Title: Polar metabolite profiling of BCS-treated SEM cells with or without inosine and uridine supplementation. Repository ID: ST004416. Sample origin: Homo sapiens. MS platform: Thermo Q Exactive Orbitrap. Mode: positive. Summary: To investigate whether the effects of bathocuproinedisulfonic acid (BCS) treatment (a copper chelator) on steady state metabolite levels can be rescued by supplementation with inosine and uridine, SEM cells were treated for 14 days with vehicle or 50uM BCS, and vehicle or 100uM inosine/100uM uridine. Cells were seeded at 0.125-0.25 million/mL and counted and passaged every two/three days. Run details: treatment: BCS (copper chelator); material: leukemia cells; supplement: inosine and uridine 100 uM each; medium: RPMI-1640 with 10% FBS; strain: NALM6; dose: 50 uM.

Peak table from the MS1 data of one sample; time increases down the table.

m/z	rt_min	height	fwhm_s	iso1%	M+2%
164.067	9.16	1.1e5	21	-	-
152.057	9.16	8.7e4	8	-	-
813.682	9.18	1.8e5	76	-	-
233.113	9.18	1.8e5	13	-	-
207.061	9.18	1.4e5	22	-	-
704.576	9.18	1.3e5	10	-	-
112.050	9.18	1.2e5	26	-	-
391.086	9.18	1.0e5	8	-	-
810.599	9.20	3.4e5	63	-	-
148.054	9.20	3.0e5	12	-	-
361.116	9.20	2.2e5	24	-	-
190.107	9.20	1.6e5	150	-	-
436.108	9.20	1.4e5	13	-	-
255.064	9.22	1.1e6	13	-	-
276.118	9.22	5.6e5	18	-	-
956.133	9.22	2.3e5	9	-	-
543.050	9.22	2.2e5	13	-	-
323.108	9.22	1.8e5	18	-	-
297.134	9.22	1.4e5	32	-	-
757.089	9.24	5.9e5	14	-	-
348.070	9.24	4.8e5	33	-	-
490.140	9.24	3.1e5	20	-	-
211.169	9.24	1.8e5	145	-	-
347.097	9.24	1.5e5	14	-	-
182.081	9.24	1.4e5	69	-	-
271.103	9.24	1.3e5	12	-	-
197.044	9.24	1.3e5	12	-	-
295.102	9.26	3.8e5	15	-	-
287.087	9.26	3.4e5	16	-	-
166.078	9.26	3.2e5	20	-	-
776.082	9.26	3.2e5	16	-	-
173.056	9.26	3.0e5	21	-	-
178.071	9.26	2.7e5	45	-	-
166.065	9.26	2.7e5	12	-	-
366.072	9.26	2.4e5	21	-	-
418.119	9.26	2.1e5	12	-	-
72.044	9.26	2.0e5	32	-	-
116.034	9.26	1.7e5	21	-	-
166.086	9.26	1.3e5	94	-	-
184.082	9.28	9.5e5	28	-	-
521.068	9.28	7.4e5	16	20	-
324.092	9.28	6.7e5	27	-	-
130.052	9.28	6.5e5	15	-	-
325.076	9.28	5.5e5	29	-	-
496.108	9.28	5.0e5	13	-	-
514.119	9.28	4.6e5	13	-	-
130.055	9.28	3.5e5	20	-	-
215.055	9.28	3.4e5	17	-	-
301.066	9.28	3.2e5	17	-	-
148.066	9.28	3.1e5	10	-	-
136.112	9.28	3.0e5	185	-	-
203.066	9.28	2.9e5	23	-	-
349.036	9.28	2.5e5	12	-	-
298.078	9.28	2.3e5	9	-	-
235.056	9.28	2.2e5	21	-	-
424.088	9.28	2.2e5	22	-	-
251.185	9.28	2.2e5	84	-	-
167.068	9.28	1.9e5	10	-	-
380.118	9.28	1.9e5	17	-	-
166.128	9.28	1.8e5	16	-	-
853.113	9.28	1.8e5	10	-	-
202.071	9.28	1.5e5	44	-	-
127.050	9.28	1.4e5	17	-	-
274.092	9.28	1.4e5	16	-	-
185.056	9.28	1.3e5	10	-	-
143.045	9.28	1.3e5	14	-	-
233.066	9.30	9.7e5	15	-	-
97.028	9.30	8.8e5	16	-	-
532.120	9.30	5.9e5	14	-	-
206.066	9.30	4.9e5	28	-	-
132.102	9.30	2.9e5	51	-	-
451.119	9.30	2.8e5	14	-	-
126.055	9.30	2.5e5	59	-	-
184.087	9.30	1.9e5	13	-	-
312.114	9.30	1.8e5	67	-	-
718.573	9.30	1.7e5	8	-	-
680.478	9.30	1.6e5	85	-	-
448.129	9.30	1.5e5	7	-	-
259.128	9.30	1.5e5	9	-	-
119.035	9.30	1.4e5	10	-	-
719.082	9.32	7.6e5	14	26	-
132.029	9.32	3.9e5	18	-	-
229.199	9.32	3.2e5	182	-	-
438.378	9.32	2.3e5	69	-	-
306.082	9.32	2.1e5	16	-	-
504.089	9.32	2.0e5	13	-	-
482.405	9.32	2.0e5	75	-	-
365.105	9.32	1.9e5	28	-	-
128.071	9.32	1.7e5	79	-	-
392.118	9.32	1.6e5	21	-	-
171.096	9.32	1.5e5	65	-	-
414.059	9.32	1.4e5	24	-	-
208.170	9.32	1.3e5	91	-	-
788.614	9.34	9.0e5	93	-	-
156.029	9.34	7.5e5	25	-	-
77.455	9.34	5.1e5	12	-	-
138.043	9.34	4.3e5	12	-	-
387.009	9.34	3.9e5	17	-	-
193.159	9.34	1.9e5	30	-	-
377.166	9.34	1.8e5	58	-	-
